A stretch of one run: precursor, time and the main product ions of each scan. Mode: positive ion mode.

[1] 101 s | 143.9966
<x>84.9597 122.0190 102.9701 120.0232 97.0077 116.9719 134.0117 121.9658 104.0083 116.0016</x>
<I>100 78 18 16 6 3 3 3 3 2</I>

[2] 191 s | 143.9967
<x>84.9597 122.0190 120.0234 102.9701 97.0074 121.9658 120.9805 116.0017 134.0123 140.0298 102.0130</x>
<I>100 96 25 13 10 5 4 4 3 3 3</I>

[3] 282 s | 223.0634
<x>223.0631 199.9956 84.9595 176.9804 92.9928</x>
<I>100 95 57 52 12</I>

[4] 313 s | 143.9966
<x>122.0190 84.9597 120.0233 121.9659 102.9703 79.0180 97.0075 88.0232 120.9804 116.0018 70.0128 97.9916 120.9647 104.0085</x>
<I>100 69 16 13 10 8 8 4 4 4 3 3 3 2</I>

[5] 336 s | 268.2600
<x>268.2626 69.0702 226.2523 83.0855 97.1011 238.2530 123.1171 114.0384</x>
<I>100 20 12 11 7 7 6 6</I>

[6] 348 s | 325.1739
<x>325.1747 307.1622 62.9819 219.1824 95.0153 59.9780</x>
<I>100 44 35 5 5 4</I>

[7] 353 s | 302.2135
<x>302.2151 81.0699 198.2209 283.2829 285.1882 95.0852 83.0857 213.1654 82.9408 69.0702 71.0857 55.0547 92.0131 123.1165</x>
<I>100 31 29 28 24 22 18 15 15 15 14 14 13 13</I>

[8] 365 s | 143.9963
<x>122.0190 84.9597 121.9659 102.9702 79.0178 120.0234 62.9294 97.0076 120.9646 88.0233 103.9555 116.0016 120.9806 134.0124 140.0293 116.9717 70.0127 104.0087 101.9499</x>
<I>100 94 49 16 14 10 8 7 7 6 6 5 4 2 2 2 2 2 2</I>

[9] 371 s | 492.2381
<x>449.1972 210.9676 172.9520 154.9417 228.9782 492.2395 136.9308 197.9831 431.1868 450.1990 192.9571 190.9623 467.2066 393.1704 215.9949 431.6890 411.1802 313.2031</x>
<I>100 39 37 35 30 21 19 15 13 12 11 11 7 4 3 2 2 2</I>

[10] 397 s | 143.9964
<x>121.9660 84.9597 122.0190 79.0179 62.9294 102.9701 120.9648 88.0231 103.9551 116.9715 70.0127 120.0232 97.0075 120.9808 134.0126 101.9496</x>
<I>100 87 56 27 16 14 13 12 10 8 7 6 5 3 3 2</I>

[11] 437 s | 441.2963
<x>441.2968 85.0284 80.9477 142.9223 350.2826 94.0866 128.0916 96.9418</x>
<I>100 18 3 3 2 2 2 2</I>

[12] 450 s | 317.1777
<x>317.1779 56.9652 172.1242 56.8950</x>
<I>100 3 1 1</I>

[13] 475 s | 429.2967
<x>429.2969 85.0283 337.9434 275.0391 410.2962 100.0570 82.0628</x>
<I>100 13 1 1 1 1 1</I>

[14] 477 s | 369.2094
<x>369.2100 56.9653 128.9859 271.0623 225.0792</x>
<I>100 2 2 2 1</I>

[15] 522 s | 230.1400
<x>230.1413 189.1134 148.0868 152.1336 163.1085</x>
<I>100 12 8 6 5</I>

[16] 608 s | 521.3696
<x>480.3436 177.0544 481.3474 149.0598 57.0704 521.3679 498.3599 480.2756 213.0753 481.4125 428.3572</x>
<I>100 34 16 6 6 4 4 4 3 3 3</I>

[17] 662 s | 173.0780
<x>173.0782 118.9674 132.0808 59.0494 149.1822 153.1557 123.8903</x>
<I>100 7 4 4 3 3 3</I>

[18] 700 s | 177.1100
<x>177.1131 89.0596 136.0865 144.1066</x>
<I>100 38 9 4</I>

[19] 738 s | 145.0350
<x>122.0191 121.9660 84.9597 62.9294 97.0074 103.9553 118.9671 104.0084 140.0294 102.9701 78.9971</x>
<I>100 43 12 7 5 4 3 3 2 2 2</I>

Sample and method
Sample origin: Mus musculus
Mass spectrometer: Q Exactive
Preparation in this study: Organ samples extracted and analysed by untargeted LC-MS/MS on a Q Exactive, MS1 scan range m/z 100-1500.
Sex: female
Material: blood
Data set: ABX 3D Mouse Plates 22-28
